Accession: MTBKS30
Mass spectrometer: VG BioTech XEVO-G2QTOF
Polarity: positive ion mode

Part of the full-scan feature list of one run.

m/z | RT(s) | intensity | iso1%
639.281 | 685 | 2.3e3 | 39
610.301 | 685 | 2.8e3 | 15
1252.532 | 685 | 2.4e3 | -
651.282 | 685 | 2.2e3 | -
645.248 | 685 | 8.2e3 | 39
284.295 | 689 | 1.5e3 | 25
310.311 | 689 | 5.2e3 | 23
281.295 | 690 | 1.5e3 | 27
149.023 | 690 | 2.6e3 | 9
429.241 | 690 | 5.1e3 | 27
391.284 | 690 | 6.2e3 | 34
336.325 | 691 | 2.5e3 | -
941.617 | 691 | 1.2e3 | -
897.590 | 692 | 2.3e3 | 64
810.543 | 693 | 1.5e3 | 57
854.568 | 693 | 1.4e3 | -
721.488 | 694 | 2.9e3 | -
853.566 | 694 | 3.2e3 | -
677.461 | 694 | 3.4e3 | -
633.435 | 695 | 2.7e3 | -
765.520 | 695 | 4.4e3 | 35
809.540 | 695 | 3.1e3 | -
722.493 | 695 | 1.3e3 | -
678.466 | 695 | 1.2e3 | -
656.533 | 695 | 1.2e3 | 43
612.500 | 696 | 1.3e3 | -
545.379 | 696 | 1.4e3 | 42
585.453 | 696 | 4.9e3 | 41
766.515 | 696 | 1.5e3 | -
760.411 | 696 | 1.7e3 | 39
785.461 | 696 | 2.0e4 | 48
545.383 | 696 | 1.7e3 | -
764.533 | 696 | 3.9e3 | -
759.409 | 697 | 3.5e3 | -
589.408 | 697 | 2.4e3 | -
612.507 | 697 | 1.2e3 | -
720.379 | 697 | 1.2e3 | -
741.348 | 697 | 1.3e3 | -
788.466 | 697 | 1.3e3 | -
607.294 | 697 | 1.3e3 | -
501.356 | 697 | 1.7e3 | -
760.416 | 697 | 1.6e3 | -
792.561 | 697 | 1.8e3 | -
719.378 | 697 | 2.5e3 | -
679.347 | 697 | 2.0e3 | 42
457.330 | 698 | 1.1e3 | 23
853.557 | 699 | 1.4e3 | -
721.478 | 700 | 1.3e3 | 30
633.428 | 700 | 1.3e3 | -
809.541 | 700 | 1.5e3 | -
785.464 | 704 | 1.3e3 | -
102.128 | 705 | 1.5e3 | 13
787.476 | 710 | 3.1e3 | 51
747.413 | 710 | 1.3e3 | -
747.404 | 710 | 1.9e3 | -
788.446 | 711 | 2.0e3 | -
820.591 | 711 | 1.7e3 | -
788.462 | 712 | 2.0e3 | -
813.491 | 712 | 2.4e4 | 50
792.562 | 712 | 4.3e3 | -
747.408 | 712 | 2.5e3 | -
613.483 | 712 | 4.7e3 | 47
793.564 | 712 | 2.2e3 | -
815.496 | 712 | 5.4e3 | 29
821.595 | 712 | 1.2e3 | -
787.454 | 712 | 4.3e3 | -
788.447 | 713 | 2.0e3 | -
707.376 | 713 | 2.3e3 | 34
820.594 | 713 | 2.1e3 | -
787.480 | 713 | 1.6e3 | -
748.416 | 714 | 1.2e3 | -
321.314 | 714 | 1.3e3 | -
338.342 | 715 | 4.4e4 | 27
613.472 | 715 | 2.3e3 | -
792.579 | 715 | 2.2e3 | -
816.502 | 715 | 1.2e3 | -
613.491 | 715 | 2.6e3 | -
793.565 | 715 | 1.6e3 | -
787.444 | 716 | 2.3e3 | -
925.623 | 718 | 1.2e3 | -
793.546 | 719 | 1.3e3 | -
837.568 | 720 | 1.4e3 | -
749.517 | 720 | 1.2e3 | -
813.498 | 721 | 1.9e3 | -
881.599 | 721 | 1.4e3 | 60
793.544 | 721 | 1.4e3 | -
749.507 | 723 | 1.1e3 | -
245.115 | 729 | 1.2e3 | -
465.333 | 729 | 1.7e3 | -
815.508 | 735 | 2.4e3 | -
815.511 | 739 | 1.2e3 | 50
245.116 | 747 | 1.3e3 | -
557.096 | 750 | 1.2e3 | 37
144.982 | 755 | 3.0e3 | 6
153.139 | 756 | 1.2e3 | -
102.128 | 756 | 2.9e3 | -
224.165 | 758 | 2.1e3 | -
104.107 | 760 | 1.3e3 | -
245.116 | 764 | 1.2e3 | -
365.111 | 766 | 4.0e3 | -
184.986 | 766 | 3.8e4 | 6
140.996 | 766 | 1.1e4 | 3
975.548 | 766 | 1.1e4 | 54
151.036 | 766 | 3.8e3 | 17
143.958 | 766 | 3.7e3 | -
141.984 | 766 | 3.7e3 | -
176.092 | 766 | 2.7e3 | -
142.123 | 766 | 2.1e3 | -
954.612 | 766 | 2.1e3 | 49
188.979 | 766 | 1.7e3 | -
752.508 | 766 | 1.6e3 | 49
959.573 | 766 | 1.4e3 | -
381.080 | 767 | 1.4e4 | 9
106.086 | 767 | 7.4e3 | -
160.097 | 767 | 2.6e3 | 7
182.986 | 767 | 2.1e3 | -
110.019 | 767 | 2.0e3 | -
178.991 | 767 | 1.3e3 | -
382.081 | 767 | 1.2e3 | -
433.147 | 767 | 1.2e3 | -
110.021 | 767 | 2.2e3 | -
354.933 | 767 | 1.3e3 | -
613.486 | 767 | 1.8e3 | 50
223.989 | 767 | 6.3e3 | 21
182.962 | 767 | 3.7e3 | 14
445.051 | 767 | 1.5e3 | 15
163.039 | 767 | 1.3e3 | 18
302.898 | 767 | 1.2e3 | -
130.050 | 767 | 1.3e3 | -
291.891 | 768 | 1.5e3 | -
659.365 | 768 | 1.2e3 | 38
141.983 | 768 | 4.7e3 | -
497.259 | 768 | 4.0e3 | 58
94.045 | 768 | 1.6e3 | -
181.989 | 768 | 1.2e3 | -
184.986 | 768 | 3.2e4 | -
112.018 | 768 | 2.1e4 | -
186.981 | 768 | 1.3e4 | 11
91.504 | 768 | 3.9e3 | -
498.760 | 768 | 1.4e3 | 54
293.887 | 768 | 1.2e3 | -
90.506 | 768 | 8.8e3 | -
140.996 | 768 | 8.7e3 | 4
143.959 | 768 | 5.0e3 | 9
131.533 | 768 | 1.9e3 | -
195.994 | 768 | 1.7e3 | -
111.020 | 768 | 5.0e4 | -
139.988 | 768 | 1.3e4 | -
111.521 | 768 | 6.7e3 | -
113.017 | 768 | 3.8e3 | -
112.519 | 768 | 3.7e3 | -
115.964 | 768 | 1.3e3 | -
185.988 | 768 | 2.5e3 | -
158.986 | 768 | 1.2e3 | -
156.991 | 768 | 2.5e3 | -
167.998 | 773 | 1.5e3 | 15
126.972 | 773 | 1.5e3 | -
282.911 | 776 | 1.3e3 | -
241.884 | 777 | 1.8e3 | -
158.003 | 778 | 1.2e3 | -
110.020 | 780 | 5.2e3 | -
154.990 | 780 | 2.4e3 | 12
89.506 | 780 | 2.1e3 | -
182.985 | 783 | 4.2e3 | -
113.963 | 784 | 2.8e3 | -
169.974 | 787 | 1.2e3 | -
171.993 | 790 | 1.3e3 | -
128.950 | 793 | 1.7e3 | 12
130.966 | 795 | 3.4e3 | -
158.961 | 795 | 6.6e3 | -
186.956 | 798 | 2.0e3 | -
186.954 | 816 | 1.2e3 | -
186.956 | 816 | 1.2e3 | -
118.942 | 834 | 2.2e3 | -
186.956 | 858 | 1.5e3 | -
163.940 | 865 | 1.3e3 | -
